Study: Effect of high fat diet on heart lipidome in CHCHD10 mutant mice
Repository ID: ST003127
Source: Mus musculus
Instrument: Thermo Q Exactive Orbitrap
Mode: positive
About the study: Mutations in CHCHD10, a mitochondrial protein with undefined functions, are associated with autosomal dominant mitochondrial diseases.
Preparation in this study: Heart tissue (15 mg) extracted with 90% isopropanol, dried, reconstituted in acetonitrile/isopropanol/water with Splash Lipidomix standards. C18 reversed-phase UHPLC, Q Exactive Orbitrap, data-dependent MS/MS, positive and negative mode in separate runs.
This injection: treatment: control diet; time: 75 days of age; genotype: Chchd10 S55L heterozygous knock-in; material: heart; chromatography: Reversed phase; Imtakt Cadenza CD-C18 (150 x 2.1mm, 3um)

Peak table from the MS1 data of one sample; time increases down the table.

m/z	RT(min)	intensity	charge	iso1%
369.3506	0.11	2.9e5	-	-
630.0700	1.79	4.9e5	1	19
689.0642	1.79	3.2e5	1	20
610.0910	1.81	1.8e6	1	22
667.0816	1.81	1.6e6	1	22
786.1629	1.81	8.4e5	1	56
608.0876	1.81	7.9e5	1	27
1175.2113	1.81	7.1e5	1	40
626.0563	1.81	6.5e5	-	-
560.0780	1.81	5.1e5	1	16
664.1149	1.83	5.9e5	1	23
695.1315	1.85	4.5e6	-	-
399.1435	1.85	4.1e6	-	-
935.1709	1.85	2.3e6	-	-
301.1515	1.85	1.9e6	-	-
343.2331	1.85	1.8e6	1	15
696.1118	1.85	1.6e6	-	-
489.1136	1.85	1.4e6	1	16
276.1910	1.85	1.3e6	-	-
369.2487	1.85	9.2e5	1	27
305.0465	1.85	7.8e5	-	-
487.1153	1.85	7.2e5	1	17
807.4335	1.85	6.9e5	1	36
542.0672	1.85	3.9e5	-	-
340.2225	1.85	3.4e5	-	-
308.0903	1.87	3.9e6	-	-
349.0543	1.87	1.8e6	1	11
717.1140	1.87	9.8e5	-	-
364.0642	1.87	9.3e5	-	-
369.2123	1.87	7.0e5	-	-
733.0841	1.87	3.4e5	-	-
262.1279	1.88	2.0e6	-	-
553.1677	1.88	1.7e6	-	-
537.1939	1.88	1.1e6	-	-
527.1571	1.88	6.7e5	-	-
522.2018	1.88	5.5e5	-	-
339.1073	1.88	5.3e5	-	-
284.1363	1.90	1.5e6	-	-
392.0331	1.90	1.5e6	-	-
626.0642	1.90	1.4e6	1	21
371.0358	1.90	6.8e5	-	-
429.9892	1.90	6.8e5	-	-
409.2704	1.90	6.4e5	-	-
268.1625	1.90	4.2e5	-	-
265.1111	1.90	4.1e5	-	-
408.0071	1.92	3.6e6	1	10
423.9810	1.92	2.5e6	-	-
449.1162	1.92	2.5e6	-	-
433.1425	1.92	1.9e6	-	-
323.2170	1.92	1.2e6	1	21
286.1044	1.92	1.1e6	-	-
445.9630	1.92	1.0e6	-	-
330.0722	1.92	9.9e5	-	-
465.0903	1.92	8.8e5	-	-
387.0097	1.92	7.9e5	-	-
359.1027	1.92	7.8e5	1	12
274.8726	1.92	6.4e5	-	-
265.2115	1.92	6.1e5	-	-
648.0470	1.92	4.9e5	-	-
258.8988	1.92	4.6e5	-	-
461.9365	1.92	4.5e5	-	-
368.0282	1.92	4.5e5	-	-
332.1629	1.92	3.6e5	-	-
384.0020	1.92	3.5e5	-	-
425.9789	1.92	3.3e5	-	-
443.0615	1.94	1.4e6	-	-
459.0355	1.94	1.3e6	-	-
269.9204	1.94	7.9e5	-	-
323.0834	1.94	7.6e5	-	-
365.1046	1.94	7.3e5	-	-
354.0100	1.94	6.7e5	-	-
408.9234	1.94	6.6e5	-	-
406.8882	1.94	6.3e5	-	-
307.1093	1.94	5.5e5	-	-
555.0040	1.94	5.2e5	-	-
337.9077	1.94	5.2e5	-	-
390.2588	1.94	5.1e5	-	-
315.1631	1.94	5.1e5	-	-
411.1605	1.94	5.0e5	-	-
454.1525	1.94	5.0e5	-	-
353.8814	1.94	4.8e5	-	-
517.0478	1.94	4.7e5	-	-
251.1360	1.94	4.2e5	-	-
365.2274	1.94	4.0e5	-	-
397.0586	1.94	4.0e5	-	-
343.8530	1.94	3.9e5	-	-
664.0204	1.94	3.8e5	-	-
574.1312	1.94	3.7e5	-	-
259.8918	1.94	3.7e5	-	-
354.9941	1.94	3.6e5	-	-
345.0650	1.94	3.4e5	-	-
275.8656	1.94	3.2e5	-	-
427.0876	1.94	3.2e5	-	-
275.9753	1.94	3.2e5	-	-
309.0937	1.94	3.1e5	-	-
253.9464	1.94	3.1e5	-	-
290.8463	1.94	3.0e5	-	-
348.9294	1.96	5.7e6	1	5
364.9034	1.96	3.9e6	1	6
262.1643	1.96	3.2e6	1	14
332.9555	1.96	2.8e6	-	-
511.9000	1.96	2.5e6	1	12
285.1274	1.96	2.3e6	1	8
267.1099	1.96	2.2e6	1	11
317.0285	1.96	2.0e6	-	-
448.0976	1.96	1.3e6	-	-
346.0462	1.96	1.3e6	1	12
354.9842	1.96	1.3e6	-	-
333.0023	1.96	1.1e6	-	-
533.0219	1.96	9.6e5	-	-
332.2535	1.96	9.1e5	1	25
369.9840	1.96	8.8e5	-	-
416.1966	1.96	8.6e5	-	-
432.1705	1.96	8.2e5	-	-
570.9775	1.96	7.9e5	-	-
339.0105	1.96	7.3e5	-	-
464.0250	1.96	7.1e5	-	-
658.8958	1.96	7.1e5	-	-
422.8618	1.96	6.9e5	-	-
285.8943	1.96	6.7e5	-	-
658.0364	1.96	6.6e5	-	-
479.9520	1.96	6.4e5	-	-
548.9959	1.96	6.4e5	-	-
511.0399	1.96	6.3e5	-	-
392.9493	1.96	6.3e5	-	-
381.0779	1.96	6.0e5	-	-
432.1238	1.96	5.7e5	-	-
370.9580	1.96	5.6e5	-	-
464.0717	1.96	5.3e5	-	-
370.9681	1.96	5.3e5	-	-
301.0546	1.96	5.3e5	-	-
301.1012	1.96	5.3e5	-	-
642.9224	1.96	5.1e5	-	-
294.9999	1.96	4.9e5	-	-
424.8593	1.96	4.9e5	-	-
695.9916	1.96	4.9e5	-	-
475.9412	1.96	4.7e5	-	-
385.9578	1.96	4.5e5	-	-
585.8317	1.96	4.4e5	-	-
432.8907	1.96	4.3e5	-	-
334.9524	1.96	4.0e5	-	-
416.9168	1.96	3.9e5	-	-
676.8678	1.96	3.8e5	-	-
660.8931	1.96	3.8e5	-	-
586.9514	1.96	3.7e5	-	-
532.9543	1.96	3.7e5	-	-
501.9789	1.96	3.6e5	-	-
620.0803	1.96	3.5e5	-	-
484.8621	1.96	3.4e5	-	-
424.8976	1.96	3.3e5	-	-
626.9950	1.96	3.2e5	-	-
386.9418	1.96	3.2e5	-	-
516.9800	1.96	3.2e5	-	-
408.8853	1.96	3.2e5	-	-
563.2401	1.96	3.1e5	-	-
761.9282	1.96	2.9e5	-	-
435.9882	1.98	2.5e6	1	8
451.9620	1.98	1.9e6	-	-
414.0060	1.98	1.9e6	1	10
495.9258	1.98	1.9e6	-	-
291.0693	1.98	1.9e6	-	-
398.0323	1.98	1.7e6	-	-
473.9440	1.98	1.5e6	-	-
389.1786	1.98	1.4e6	1	14
523.0472	1.98	1.3e6	-	-
527.8738	1.98	1.1e6	-	-
457.9701	1.98	1.0e6	-	-
279.1907	1.98	9.4e5	-	-
310.9736	1.98	8.5e5	-	-
442.0427	1.98	8.5e5	-	-
458.0166	1.98	8.4e5	-	-
636.9138	1.98	8.2e5	-	-
282.0480	1.98	8.0e5	-	-
489.9183	1.98	7.8e5	-	-
420.0142	1.98	7.3e5	-	-
561.0026	1.98	6.3e5	-	-
674.8699	1.98	6.1e5	-	-
497.9231	1.98	6.0e5	-	-
620.9404	1.98	5.9e5	-	-
453.9592	1.98	5.9e5	-	-
501.0653	1.98	5.8e5	-	-
326.9475	1.98	5.7e5	-	-
576.9761	1.98	5.5e5	-	-
344.9990	1.98	5.4e5	-	-
495.0655	1.98	5.3e5	-	-
322.0541	1.98	5.2e5	-	-
404.0871	1.98	5.1e5	-	-
316.9818	1.98	4.7e5	-	-
376.0503	1.98	4.4e5	-	-
288.9917	1.98	3.9e5	-	-
598.9586	1.98	3.9e5	-	-
420.0606	1.98	3.9e5	-	-
329.0251	1.98	3.8e5	-	-
545.0753	1.98	3.8e5	-	-
273.0176	1.98	3.5e5	-	-
426.0686	1.98	3.5e5	-	-
652.8880	1.98	3.5e5	-	-
529.8713	1.98	3.4e5	-	-
545.0287	1.98	3.3e5	-	-
799.8842	1.98	3.1e5	-	-
454.0394	1.98	3.1e5	-	-
605.0131	1.98	3.0e5	-	-
539.0208	2.00	2.3e6	-	-
251.0360	2.00	1.4e6	-	-
346.2329	2.00	5.0e5	-	-
541.0170	2.00	5.0e5	-	-
422.1383	2.00	4.1e5	-	-
525.2841	2.00	4.0e5	-	-
811.0299	2.00	3.6e5	-	-
674.0101	2.00	3.6e5	-	-
848.9855	2.00	3.5e5	-	-
479.1388	2.00	3.5e5	-	-
686.0171	2.00	3.4e5	-	-
295.0465	2.00	3.3e5	-	-
315.1420	2.00	3.3e5	-	-
284.0983	2.00	3.2e5	-	-
276.1799	2.02	2.6e6	1	19
269.0874	2.02	1.3e6	-	-
541.2611	2.02	5.9e5	1	26
585.2873	2.02	3.8e5	1	32
264.1425	2.02	3.6e5	-	-
629.3128	2.02	3.0e5	-	-
497.2348	2.04	9.0e5	1	22
520.3319	2.04	8.9e5	1	24
564.3580	2.04	5.7e5	1	34
608.3840	2.04	3.5e5	-	-
269.1002	2.04	3.5e5	-	-
365.1565	2.06	1.8e6	1	15
432.2798	2.06	1.3e6	1	21
409.1825	2.06	1.2e6	1	17
388.2532	2.06	1.2e6	1	23
453.2087	2.06	1.0e6	1	20
476.3057	2.06	1.0e6	1	22
400.1569	2.06	9.5e5	1	20
302.1955	2.06	4.0e5	-	-
371.2267	2.06	3.3e5	-	-
321.1303	2.08	1.9e6	1	14
277.1042	2.08	1.7e6	1	15
344.2272	2.08	1.3e6	1	14
300.2010	2.08	1.0e6	-	-
258.1694	2.08	4.6e5	-	-
260.1851	2.10	5.8e5	1	13
283.1744	2.10	5.7e5	1	9
304.2112	2.12	3.5e6	1	17
298.0962	2.12	7.9e5	1	11
361.1385	2.14	3.8e5	1	17
618.3045	2.18	4.7e5	1	33
602.3736	2.20	4.8e5	1	31
286.2007	2.20	4.0e5	1	16
646.3998	2.20	3.0e5	1	31
514.3214	2.22	4.1e5	1	27
558.3476	2.22	4.1e5	1	31
330.2269	2.22	3.8e5	1	17
310.2007	2.24	8.6e5	1	16
331.2043	2.26	5.7e5	1	21
470.2953	2.26	3.0e5	1	27
615.4028	2.30	3.1e5	1	35
332.2425	2.34	2.0e6	1	20
399.1438	2.44	9.6e5	1	14
358.2582	2.54	2.3e6	1	20
282.1461	2.58	1.9e6	1	15
266.1722	2.58	4.9e5	1	14
369.2032	2.68	3.0e5	1	19
384.2737	2.76	1.8e6	1	23
360.2737	2.78	6.0e6	1	20
266.1512	2.92	1.7e6	1	14
453.3679	3.07	9.0e5	1	28
509.3347	3.07	4.0e5	1	31
583.2541	3.19	7.9e5	-	-
342.2631	3.23	8.6e5	1	33
368.2787	3.25	7.0e5	1	16
505.4102	3.25	3.6e5	-	-
394.2683	3.27	1.0e6	1	17
414.2143	3.27	6.7e5	-	-
425.2288	3.27	6.2e5	1	25
421.3160	3.29	4.5e6	1	21
449.3474	3.29	4.2e6	1	35
768.5358	3.29	1.5e6	1	43
327.0072	3.29	1.4e6	-	-
329.0042	3.29	1.2e6	-	-
751.5101	3.29	4.8e5	1	67
435.3316	3.29	4.1e5	-	-
419.3003	3.29	3.5e5	-	-
398.2403	3.31	4.7e5	-	-
409.2549	3.31	4.2e5	-	-
331.0012	3.31	3.8e5	-	-
558.4197	3.33	5.1e5	-	-
491.3941	3.33	3.5e5	-	-
412.3046	3.39	3.6e6	1	28
383.2183	3.39	4.1e5	-	-
367.2463	3.43	4.0e5	1	30
344.2787	3.45	2.5e6	1	20
583.2539	3.53	2.0e6	1	35
343.2948	3.55	7.6e5	1	23
301.2842	3.55	3.1e5	1	21
302.2141	3.61	5.1e5	1	16
616.4620	3.61	3.7e5	1	38
438.3206	3.63	4.3e5	1	32
288.2527	3.67	1.4e6	1	17
256.2265	3.73	3.1e5	1	17
387.1923	3.76	2.3e6	1	20
425.1480	3.76	8.6e5	1	21
432.2501	3.76	6.2e5	1	20
409.1742	3.76	3.6e5	1	19
394.2949	3.92	7.3e5	1	30
304.2992	3.94	6.8e5	1	23
674.5038	3.94	3.6e5	1	39
430.2732	3.98	1.4e6	1	31
423.3572	4.00	4.1e5	1	29
335.2186	4.06	4.6e5	1	20
392.2536	4.12	1.4e6	1	24
493.3741	4.12	9.9e5	1	28
396.3101	4.14	3.7e6	1	23
583.2543	4.27	4.9e5	1	44
570.2819	4.29	6.7e5	1	33
478.3209	4.31	1.5e6	1	33
732.5455	4.31	3.3e5	1	40
351.2523	4.37	6.7e5	1	23
371.2982	4.37	4.4e5	1	12
542.3233	4.39	4.6e5	1	36
361.2730	4.43	7.9e5	1	27
621.3025	4.43	6.3e5	1	31
643.2845	4.43	3.0e5	1	35
280.2630	4.47	7.1e5	1	18
459.3549	4.47	5.6e5	1	26
298.2736	4.47	4.7e5	1	26
437.3732	4.49	2.3e6	1	28
790.5873	4.66	3.2e5	1	40
518.3234	4.68	6.0e5	1	31
288.2527	4.76	2.1e6	1	17
310.2346	4.76	7.9e5	1	18
396.3100	4.78	4.0e6	1	26
391.2447	4.78	3.4e5	1	19
567.2855	4.80	7.2e5	-	-
466.3520	4.82	4.6e5	1	30
371.3259	4.88	4.0e5	-	-
472.3414	4.94	3.5e5	1	36
708.4872	4.94	3.4e5	1	37
337.2728	4.96	4.6e5	1	23
494.3230	4.98	2.6e6	1	25
590.3204	5.00	1.7e6	1	39
468.3075	5.00	1.4e6	1	28
606.2943	5.02	4.7e5	1	46
460.3621	5.02	4.0e5	1	29
422.3252	5.04	2.6e6	1	29
664.4616	5.04	4.8e5	1	34
593.3008	5.04	3.7e5	1	30
620.4353	5.10	4.4e5	1	43
468.3885	5.14	1.0e6	1	26
556.4406	5.14	5.6e5	1	28
424.3621	5.14	3.9e5	1	29
504.3190	5.14	3.6e5	1	27
600.4664	5.14	3.3e5	1	31
548.3451	5.14	3.3e5	1	28
332.3302	5.16	2.3e6	1	25
512.4148	5.16	8.0e5	1	32
279.2310	5.18	3.6e5	1	19
576.4093	5.20	5.0e5	1	41
712.5188	5.20	4.7e5	1	39
340.3200	5.20	4.4e5	1	30
606.2940	5.20	3.2e5	1	49
566.3203	5.22	3.6e6	1	35
548.2732	5.22	1.5e6	1	34
582.2941	5.22	1.3e6	1	41
385.2726	5.22	5.3e5	1	38
591.3235	5.22	4.0e5	-	-
596.3331	5.24	2.1e6	1	37
353.2675	5.24	9.1e5	1	26
393.2599	5.24	6.9e5	1	29
293.2102	5.24	5.5e5	1	14
325.2363	5.24	4.1e5	-	-
516.3053	5.24	3.9e5	-	-
570.2558	5.24	3.3e5	1	28
409.2341	5.24	3.0e5	1	40
494.3227	5.26	6.3e6	1	28
668.4926	5.26	6.3e5	1	27
532.3835	5.26	5.1e5	1	31
284.2938	5.28	5.0e5	-	-
567.2847	5.30	3.4e5	-	-
486.3780	5.32	6.5e5	1	33
624.4659	5.32	4.8e5	1	55
604.2902	5.34	4.6e5	-	-
488.3578	5.34	3.7e5	-	-
558.2941	5.36	3.9e6	1	29
349.2339	5.36	8.4e5	1	30
1039.6694	5.36	7.6e5	1	52
386.3252	5.36	5.3e5	1	28
309.2415	5.36	5.3e5	1	15
344.2786	5.36	4.9e5	-	-
502.3268	5.36	4.0e5	-	-
474.3573	5.36	3.9e5	1	26
300.2523	5.36	3.2e5	-	-
512.3341	5.38	8.2e5	1	27
365.2081	5.38	4.3e5	-	-
627.2978	5.38	3.7e5	-	-
610.3075	5.38	3.4e5	-	-
492.3664	5.38	3.0e5	1	20
570.3543	5.40	3.3e6	1	36
399.2494	5.40	6.6e5	1	20
554.3673	5.40	6.4e5	1	39
